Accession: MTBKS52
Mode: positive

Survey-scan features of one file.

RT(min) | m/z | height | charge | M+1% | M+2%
4.12 | 1037.186 | 1.6e1 | - | - | -
4.13 | 465.096 | 3.7e1 | - | - | -
4.13 | 1068.150 | 3.3e1 | - | - | -
4.13 | 549.015 | 2.6e1 | - | - | -
4.14 | 471.082 | 4.1e1 | - | - | -
4.14 | 113.959 | 2.7e1 | - | - | -
4.14 | 111.978 | 1.0e1 | - | - | -
4.16 | 621.070 | 1.7e1 | - | - | -
4.17 | 1151.262 | 6.6e1 | 1 | 71 | 40
4.17 | 1693.402 | 6.1e1 | - | - | -
4.17 | 331.546 | 1.8e1 | - | - | -
4.18 | 322.174 | 3.2e1 | - | - | -
4.18 | 1747.323 | 2.9e1 | - | - | -
4.18 | 330.545 | 2.9e1 | - | - | -
4.18 | 659.081 | 2.2e1 | - | - | -
4.19 | 664.068 | 6.5e1 | - | - | -
4.19 | 603.104 | 3.4e1 | - | - | -
4.19 | 310.033 | 1.8e1 | - | - | -
4.20 | 111.017 | 2.8e1 | - | - | -
4.21 | 159.097 | 4.7e1 | - | - | -
4.21 | 611.157 | 2.9e1 | - | - | -
4.22 | 112.954 | 1.0e1 | - | - | -
4.23 | 501.060 | 1.8e1 | - | - | -
4.25 | 978.146 | 5.9e1 | - | - | -
4.25 | 562.038 | 5.3e1 | - | - | -
4.25 | 127.037 | 1.0e1 | - | - | -
4.26 | 237.184 | 6.0e1 | - | - | -
4.26 | 1110.195 | 2.5e1 | - | - | -
4.26 | 112.012 | 1.3e1 | - | - | -
4.28 | 738.072 | 2.8e1 | - | - | -
4.29 | 646.072 | 2.0e1 | - | - | -
4.30 | 1836.360 | 5.8e1 | - | - | -
4.30 | 653.076 | 2.4e1 | - | - | -
4.30 | 154.973 | 1.0e1 | - | - | -
4.30 | 1200.219 | 1.0e1 | - | - | -
4.30 | 533.156 | 6.9e1 | - | - | -
4.30 | 599.589 | 5.6e1 | - | - | -
4.30 | 1212.286 | 5.0e1 | 1 | 98 | -
4.30 | 529.037 | 4.7e1 | - | - | -
4.30 | 627.158 | 1.1e1 | - | - | -
4.31 | 261.051 | 3.3e1 | - | - | -
4.31 | 568.168 | 2.5e1 | - | - | -
4.31 | 1241.213 | 1.6e1 | - | - | -
4.32 | 287.054 | 5.4e1 | - | - | -
4.32 | 649.576 | 1.1e1 | - | - | -
4.35 | 112.958 | 1.2e1 | - | - | -
4.35 | 128.949 | 4.3e1 | - | - | -
4.35 | 111.979 | 1.2e1 | - | - | -
4.36 | 141.958 | 3.4e1 | - | - | -
4.36 | 110.019 | 1.5e1 | - | - | -
4.37 | 594.139 | 1.1e1 | - | - | -
4.38 | 111.984 | 1.4e1 | - | - | -
4.39 | 355.098 | 5.2e1 | - | - | -
4.39 | 411.070 | 3.9e1 | - | - | -
4.39 | 186.957 | 2.8e1 | - | - | -
4.40 | 427.023 | 5.3e1 | - | - | -
4.41 | 492.114 | 6.0e1 | - | - | -
4.41 | 484.220 | 2.4e1 | - | - | -
4.41 | 542.239 | 1.8e1 | - | - | -
4.41 | 657.178 | 3.7e1 | - | - | -
4.41 | 809.182 | 3.2e1 | - | - | -
4.42 | 663.123 | 3.3e1 | - | - | -
4.42 | 225.143 | 3.0e1 | - | - | -
4.43 | 681.108 | 6.2e1 | - | - | -
4.43 | 483.248 | 3.3e1 | - | - | -
4.43 | 1272.280 | 2.4e1 | - | - | -
4.43 | 677.071 | 1.7e1 | - | - | -
4.45 | 602.258 | 1.3e1 | - | - | -
4.46 | 804.129 | 1.2e1 | - | - | -
4.46 | 804.749 | 1.1e1 | - | - | -
4.47 | 235.182 | 2.2e1 | - | - | -
4.48 | 155.031 | 2.8e1 | - | - | -
4.49 | 736.731 | 4.7e1 | 1 | 53 | -
4.49 | 737.400 | 3.3e1 | 3 | 74 | -
4.49 | 100.504 | 1.3e1 | - | - | -
4.50 | 772.201 | 3.0e1 | - | - | -
4.50 | 307.085 | 1.3e1 | - | - | -
4.51 | 128.953 | 4.6e1 | - | - | -
4.52 | 578.155 | 1.8e1 | - | - | -
4.52 | 419.120 | 1.1e1 | - | - | -
4.53 | 333.198 | 3.3e1 | - | - | -
4.54 | 336.187 | 3.3e1 | - | - | -
4.54 | 127.039 | 1.5e1 | - | - | -
4.56 | 455.090 | 6.7e1 | - | - | -
4.56 | 111.982 | 1.3e1 | - | - | -
4.57 | 532.023 | 4.4e1 | - | - | -
4.59 | 307.102 | 1.6e1 | - | - | -
4.59 | 110.018 | 1.5e1 | - | - | -
4.59 | 163.053 | 1.2e1 | - | - | -
4.61 | 145.932 | 2.0e1 | - | - | -
4.61 | 115.970 | 1.2e1 | - | - | -
4.63 | 163.129 | 5.2e1 | - | - | -
4.63 | 111.017 | 3.7e1 | - | - | -
4.64 | 554.208 | 2.7e1 | - | - | -
4.64 | 107.068 | 1.4e1 | - | - | -
4.66 | 323.123 | 7.2e1 | - | - | -
4.66 | 358.134 | 4.7e1 | - | - | -
4.66 | 624.139 | 1.2e1 | - | - | -
4.67 | 346.212 | 3.9e1 | - | - | -
4.67 | 186.952 | 3.4e1 | - | - | -
4.67 | 137.055 | 1.7e1 | - | - | -
4.67 | 169.977 | 1.6e1 | - | - | -
4.68 | 147.044 | 4.7e1 | - | - | -
4.68 | 787.217 | 4.1e1 | - | - | -
4.69 | 470.107 | 4.5e1 | - | - | -
4.70 | 381.087 | 6.9e1 | - | - | -
4.70 | 500.037 | 6.4e1 | - | - | -
4.70 | 501.043 | 6.2e1 | - | - | -
4.70 | 431.124 | 5.5e1 | - | - | -
4.71 | 590.025 | 1.5e1 | - | - | -
4.72 | 948.177 | 4.9e1 | - | - | -
4.72 | 949.144 | 3.8e1 | - | - | -
4.73 | 485.088 | 7.1e1 | - | - | -
4.73 | 979.126 | 2.0e1 | - | - | -
4.74 | 562.036 | 2.7e1 | - | - | -
4.74 | 182.970 | 1.1e1 | - | - | -
4.75 | 186.958 | 2.8e1 | - | - | -
4.75 | 111.981 | 1.9e1 | - | - | -
4.76 | 595.154 | 7.0e1 | - | - | -
4.77 | 698.723 | 1.5e1 | - | - | -
4.78 | 595.165 | 6.8e1 | - | - | -
4.78 | 113.962 | 6.2e1 | - | - | -
4.79 | 141.957 | 3.7e1 | - | - | -
4.79 | 596.160 | 2.5e1 | - | - | -
4.80 | 115.961 | 1.5e1 | - | - | -
4.81 | 128.947 | 4.2e1 | - | - | -
4.81 | 111.984 | 2.0e1 | - | - | -
4.82 | 100.506 | 1.2e1 | - | - | -
4.84 | 856.149 | 1.6e1 | - | - | -
4.85 | 576.039 | 4.6e1 | - | - | -
4.85 | 758.352 | 2.6e1 | - | - | -
4.85 | 977.241 | 6.3e1 | - | - | -
4.85 | 823.169 | 2.2e1 | - | - | -
4.86 | 209.152 | 3.3e1 | - | - | -
4.87 | 331.510 | 4.7e1 | - | - | -
4.87 | 497.134 | 4.2e1 | - | - | -
4.87 | 860.105 | 3.3e1 | - | - | -
4.87 | 1571.387 | 1.2e1 | - | - | -
4.88 | 492.116 | 5.2e1 | - | - | -
4.88 | 525.121 | 2.5e1 | - | - | -
4.88 | 1124.153 | 1.2e1 | - | - | -
4.89 | 547.052 | 2.7e1 | - | - | -
4.89 | 776.691 | 1.5e1 | - | - | -
4.90 | 1542.384 | 2.3e1 | - | - | -
4.90 | 793.178 | 5.9e1 | - | - | -
4.90 | 546.033 | 3.3e1 | - | - | -
4.90 | 947.269 | 1.7e1 | - | - | -
4.90 | 797.652 | 1.6e1 | - | - | -
4.92 | 364.217 | 6.0e1 | - | - | -
4.92 | 141.955 | 3.4e1 | - | - | -
4.92 | 565.138 | 1.4e1 | - | - | -
4.92 | 158.003 | 1.4e1 | - | - | -
4.93 | 565.128 | 2.3e1 | - | - | -
4.96 | 587.072 | 4.8e1 | - | - | -
4.96 | 795.129 | 4.3e1 | - | - | -
4.96 | 177.056 | 4.0e1 | - | - | -
4.96 | 447.136 | 2.0e1 | - | - | -
4.96 | 581.136 | 1.8e1 | - | - | -
4.96 | 733.161 | 2.0e1 | - | - | -
4.97 | 577.145 | 5.9e1 | - | - | -
4.97 | 355.113 | 4.3e1 | - | - | -
4.98 | 182.186 | 4.9e1 | - | - | -
4.98 | 112.014 | 1.9e1 | - | - | -
4.98 | 773.194 | 1.7e1 | - | - | -
4.99 | 113.963 | 6.3e1 | - | - | -
4.99 | 128.948 | 4.1e1 | - | - | -
4.99 | 685.196 | 1.1e1 | - | - | -
5.00 | 141.958 | 4.5e1 | - | - | -
5.01 | 130.964 | 5.5e1 | - | - | -
5.02 | 595.159 | 6.2e1 | - | - | -
5.02 | 128.950 | 5.5e1 | - | - | -
5.02 | 115.962 | 1.2e1 | - | - | -
5.03 | 189.091 | 5.6e1 | - | - | -
5.03 | 570.299 | 2.0e1 | - | - | -
5.05 | 569.811 | 5.9e1 | - | - | -
5.05 | 177.053 | 3.7e1 | - | - | -
5.05 | 479.143 | 1.1e1 | - | - | -
5.07 | 595.149 | 4.6e1 | 1 | 37 | -
5.08 | 114.967 | 2.1e1 | - | - | -
5.08 | 158.000 | 1.5e1 | - | - | -
5.09 | 689.198 | 3.6e1 | 1 | 31 | -
5.10 | 207.066 | 3.2e1 | - | - | -
5.10 | 589.103 | 2.0e1 | - | - | -
5.11 | 289.089 | 4.2e1 | - | - | -
5.12 | 653.169 | 6.7e1 | - | - | -
5.12 | 463.146 | 6.3e1 | - | - | -
5.12 | 163.059 | 5.5e1 | - | - | -
5.12 | 127.038 | 5.1e1 | - | - | -
5.12 | 145.048 | 3.7e1 | - | - | -
5.12 | 625.161 | 2.3e1 | - | - | -
5.12 | 607.149 | 1.3e1 | - | - | -
5.12 | 756.193 | 1.1e1 | - | - | -
5.13 | 317.021 | 1.6e1 | - | - | -
5.13 | 115.963 | 1.5e1 | - | - | -
5.13 | 659.263 | 1.4e1 | - | - | -
5.13 | 182.964 | 1.4e1 | - | - | -
5.14 | 795.118 | 2.4e1 | - | - | -
5.14 | 533.180 | 2.0e1 | - | - | -
5.14 | 112.015 | 2.0e1 | - | - | -
5.14 | 100.506 | 1.8e1 | - | - | -
5.14 | 591.161 | 1.1e1 | - | - | -
5.14 | 139.984 | 1.1e1 | - | - | -
5.15 | 111.981 | 1.9e1 | - | - | -
5.17 | 515.142 | 1.5e1 | - | - | -
5.18 | 639.189 | 4.2e1 | - | - | -
5.18 | 477.141 | 2.9e1 | - | - | -
5.18 | 588.320 | 3.9e1 | - | - | -
5.19 | 186.953 | 3.9e1 | - | - | -
5.21 | 311.123 | 4.6e1 | - | - | -
5.21 | 538.215 | 2.9e1 | - | - | -
5.22 | 341.133 | 4.6e1 | - | - | -
5.22 | 938.255 | 2.0e1 | - | - | -
5.24 | 579.129 | 7.1e1 | - | - | -
5.26 | 875.202 | 4.6e1 | - | - | -
5.26 | 143.957 | 1.2e1 | - | - | -
5.26 | 169.972 | 1.1e1 | - | - | -
5.27 | 149.014 | 1.3e1 | - | - | -
5.29 | 163.037 | 2.0e1 | - | - | -
5.29 | 331.076 | 6.9e1 | - | - | -
5.29 | 149.042 | 1.6e1 | - | - | -
5.30 | 111.983 | 2.4e1 | - | - | -
5.30 | 477.141 | 1.9e1 | - | - | -
5.30 | 207.059 | 1.1e1 | - | - | -
5.31 | 588.064 | 5.1e1 | - | - | -
5.31 | 154.990 | 1.6e1 | - | - | -
5.32 | 527.149 | 5.3e1 | - | - | -
5.32 | 492.122 | 5.0e1 | - | - | -
5.32 | 145.929 | 2.1e1 | - | - | -
5.32 | 171.988 | 1.3e1 | - | - | -
5.33 | 735.199 | 2.4e1 | - | - | -
5.33 | 711.163 | 1.1e1 | - | - | -
5.34 | 719.209 | 2.5e1 | - | - | -
5.35 | 393.190 | 6.6e1 | - | - | -
5.35 | 207.063 | 1.2e1 | - | - | -
5.36 | 191.138 | 6.6e1 | - | - | -
5.36 | 133.096 | 4.2e1 | - | - | -
5.36 | 424.109 | 3.1e1 | - | - | -
5.36 | 110.016 | 2.2e1 | - | - | -
5.36 | 137.096 | 1.9e1 | - | - | -
5.36 | 416.249 | 1.4e1 | - | - | -
5.36 | 143.958 | 1.3e1 | - | - | -
5.38 | 145.926 | 1.6e1 | - | - | -
5.40 | 186.954 | 4.6e1 | - | - | -
5.41 | 117.932 | 1.1e1 | - | - | -
5.42 | 347.078 | 2.5e1 | - | - | -
5.42 | 169.982 | 1.3e1 | - | - | -
5.43 | 565.159 | 1.1e1 | - | - | -
5.44 | 111.982 | 2.4e1 | - | - | -
5.44 | 100.509 | 1.5e1 | - | - | -
5.45 | 169.975 | 1.6e1 | - | - | -
5.45 | 115.962 | 1.6e1 | - | - | -
5.46 | 720.194 | 1.0e1 | - | - | -
5.47 | 130.967 | 5.8e1 | - | - | -
5.48 | 128.949 | 5.6e1 | - | - | -
5.48 | 158.000 | 2.3e1 | - | - | -
5.49 | 156.962 | 1.1e1 | - | - | -
5.50 | 111.978 | 2.0e1 | - | - | -
5.52 | 331.075 | 3.6e1 | - | - | -
5.52 | 491.199 | 3.4e1 | - | - | -
5.53 | 837.148 | 6.2e1 | - | - | -
5.53 | 177.051 | 5.6e1 | - | - | -
5.53 | 924.283 | 3.0e1 | - | - | -
5.53 | 782.265 | 2.5e1 | - | - | -
5.54 | 776.177 | 4.0e1 | - | - | -
5.54 | 396.068 | 4.0e1 | - | - | -
5.54 | 741.199 | 2.4e1 | - | - | -
5.54 | 671.173 | 2.0e1 | - | - | -
5.54 | 187.054 | 1.5e1 | - | - | -
5.54 | 109.027 | 1.1e1 | - | - | -
5.55 | 718.209 | 6.2e1 | - | - | -
5.55 | 685.177 | 1.9e1 | - | - | -
5.55 | 522.039 | 1.2e1 | - | - | -
5.55 | 513.115 | 1.1e1 | - | - | -
5.55 | 171.989 | 1.1e1 | - | - | -
5.56 | 461.187 | 1.5e1 | - | - | -
5.56 | 477.130 | 1.3e1 | - | - | -
5.59 | 171.991 | 1.2e1 | - | - | -
5.60 | 186.955 | 4.8e1 | - | - | -
5.62 | 112.016 | 2.6e1 | - | - | -
5.62 | 145.927 | 1.5e1 | - | - | -
5.62 | 110.017 | 1.9e1 | - | - | -
5.62 | 327.161 | 1.7e1 | - | - | -
5.62 | 171.987 | 1.4e1 | - | - | -
5.64 | 660.181 | 3.0e1 | - | - | -
5.65 | 128.951 | 6.1e1 | - | - | -
5.67 | 325.125 | 4.6e1 | - | - | -
5.68 | 551.136 | 3.7e1 | - | - | -
5.68 | 171.993 | 1.5e1 | - | - | -
5.68 | 520.125 | 1.2e1 | - | - | -
5.70 | 177.058 | 1.1e1 | - | - | -
5.71 | 451.142 | 4.9e1 | - | - | -
5.71 | 112.960 | 1.7e1 | - | - | -
5.72 | 128.948 | 5.1e1 | - | - | -
5.72 | 586.251 | 3.5e1 | - | - | -
5.72 | 627.126 | 1.6e1 | - | - | -
5.73 | 493.138 | 2.4e1 | - | - | -
5.74 | 632.033 | 3.7e1 | - | - | -
5.74 | 635.023 | 1.2e1 | - | - | -
5.75 | 117.931 | 1.0e1 | - | - | -
5.76 | 169.974 | 1.3e1 | - | - | -
5.76 | 115.959 | 1.3e1 | - | - | -
5.77 | 112.014 | 2.7e1 | - | - | -
5.77 | 771.204 | 2.6e1 | - | - | -
5.78 | 644.056 | 2.7e1 | - | - | -
5.79 | 114.968 | 1.6e1 | - | - | -
5.80 | 128.949 | 5.8e1 | - | - | -
5.81 | 145.931 | 1.4e1 | - | - | -
5.82 | 159.964 | 2.0e1 | - | - | -
5.83 | 149.953 | 1.2e1 | - | - | -
5.83 | 186.957 | 4.9e1 | - | - | -
5.83 | 697.170 | 3.5e1 | - | - | -
5.86 | 1209.315 | 3.2e1 | - | - | -
5.87 | 565.137 | 1.1e1 | - | - | -
5.88 | 761.207 | 3.7e1 | - | - | -
5.89 | 797.172 | 5.4e1 | - | - | -
5.89 | 110.015 | 1.9e1 | - | - | -
5.89 | 757.182 | 2.8e1 | - | - | -
5.90 | 508.152 | 4.2e1 | - | - | -
5.91 | 237.955 | 7.2e1 | - | - | -
5.91 | 139.036 | 5.4e1 | - | - | -
5.91 | 233.982 | 2.7e1 | - | - | -
5.92 | 121.027 | 3.3e1 | - | - | -
5.94 | 141.959 | 4.3e1 | - | - | -
5.95 | 154.985 | 1.6e1 | - | - | -
5.95 | 139.985 | 1.1e1 | - | - | -
5.98 | 141.955 | 4.2e1 | - | - | -
5.98 | 470.262 | 2.3e1 | - | - | -
5.99 | 456.238 | 5.4e1 | - | - | -
5.99 | 186.954 | 4.8e1 | - | - | -
5.99 | 462.202 | 2.3e1 | - | - | -
6.00 | 128.949 | 6.3e1 | - | - | -
6.00 | 169.974 | 1.4e1 | - | - | -
6.01 | 145.930 | 1.3e1 | - | - | -
6.01 | 159.959 | 1.3e1 | - | - | -
6.02 | 241.883 | 1.4e1 | - | - | -
6.05 | 130.963 | 6.0e1 | - | - | -
6.05 | 469.105 | 4.6e1 | - | - | -
6.06 | 829.111 | 5.0e1 | - | - | -
6.07 | 797.171 | 6.8e1 | - | - | -
6.07 | 579.130 | 6.2e1 | - | - | -
6.07 | 828.094 | 4.7e1 | - | - | -
6.08 | 177.052 | 3.0e1 | - | - | -
6.08 | 111.981 | 2.4e1 | - | - | -
6.08 | 580.110 | 1.8e1 | - | - | -
6.10 | 112.012 | 2.4e1 | - | - | -
6.10 | 114.970 | 1.2e1 | - | - | -
6.11 | 100.509 | 1.3e1 | - | - | -
6.11 | 111.518 | 1.1e1 | - | - | -
6.11 | 1123.310 | 1.8e1 | - | - | -
6.12 | 629.118 | 6.8e1 | - | - | -
6.13 | 630.129 | 2.4e1 | - | - | -
6.15 | 186.957 | 5.5e1 | - | - | -
6.15 | 110.016 | 2.4e1 | - | - | -
6.16 | 241.878 | 1.4e1 | - | - | -
6.16 | 865.232 | 1.1e1 | - | - | -
6.17 | 982.781 | 1.8e1 | - | - | -
6.18 | 689.193 | 4.8e1 | - | - | -
6.20 | 258.882 | 1.1e1 | - | - | -
6.21 | 169.974 | 1.8e1 | - | - | -
6.21 | 478.145 | 1.8e1 | - | - | -
6.22 | 442.262 | 2.2e1 | - | - | -
6.22 | 112.967 | 1.1e1 | - | - | -
6.22 | 447.204 | 3.2e1 | - | - | -
6.24 | 111.983 | 2.1e1 | - | - | -
6.25 | 141.957 | 4.8e1 | - | - | -
6.27 | 130.964 | 6.8e1 | 1 | 12 | -
6.27 | 154.986 | 1.6e1 | - | - | -
6.27 | 139.988 | 1.1e1 | - | - | -
6.27 | 115.964 | 2.3e1 | - | - | -
6.27 | 156.968 | 1.7e1 | - | - | -
6.29 | 111.978 | 2.4e1 | - | - | -
6.29 | 114.969 | 1.7e1 | - | - | -
6.32 | 110.016 | 1.9e1 | - | - | -
6.33 | 111.983 | 2.6e1 | - | - | -
6.33 | 177.048 | 1.4e1 | - | - | -
6.33 | 169.980 | 1.4e1 | - | - | -
6.34 | 112.962 | 1.3e1 | - | - | -
6.34 | 258.888 | 1.0e1 | - | - | -
6.35 | 110.012 | 2.5e1 | - | - | -
6.36 | 100.506 | 2.2e1 | - | - | -
6.37 | 241.876 | 1.4e1 | - | - | -
6.40 | 112.014 | 3.2e1 | - | - | -
6.41 | 145.931 | 1.6e1 | - | - | -
6.43 | 141.956 | 4.8e1 | - | - | -
6.44 | 157.999 | 1.7e1 | - | - | -
6.45 | 110.017 | 2.0e1 | - | - | -
6.46 | 139.987 | 1.6e1 | - | - | -
6.46 | 112.957 | 1.4e1 | - | - | -
6.49 | 169.975 | 1.9e1 | - | - | -
6.49 | 145.929 | 2.4e1 | - | - | -
6.49 | 159.961 | 1.4e1 | - | - | -
6.52 | 115.964 | 2.4e1 | - | - | -
6.53 | 114.967 | 1.3e1 | - | - | -
6.55 | 110.015 | 2.2e1 | - | - | -
6.57 | 112.955 | 1.7e1 | - | - | -
6.59 | 184.979 | 1.1e1 | - | - | -
6.60 | 143.960 | 1.7e1 | - | - | -
6.62 | 141.958 | 4.7e1 | 1 | 19 | -
6.62 | 115.964 | 2.1e1 | - | - | -
6.63 | 139.983 | 1.9e1 | - | - | -
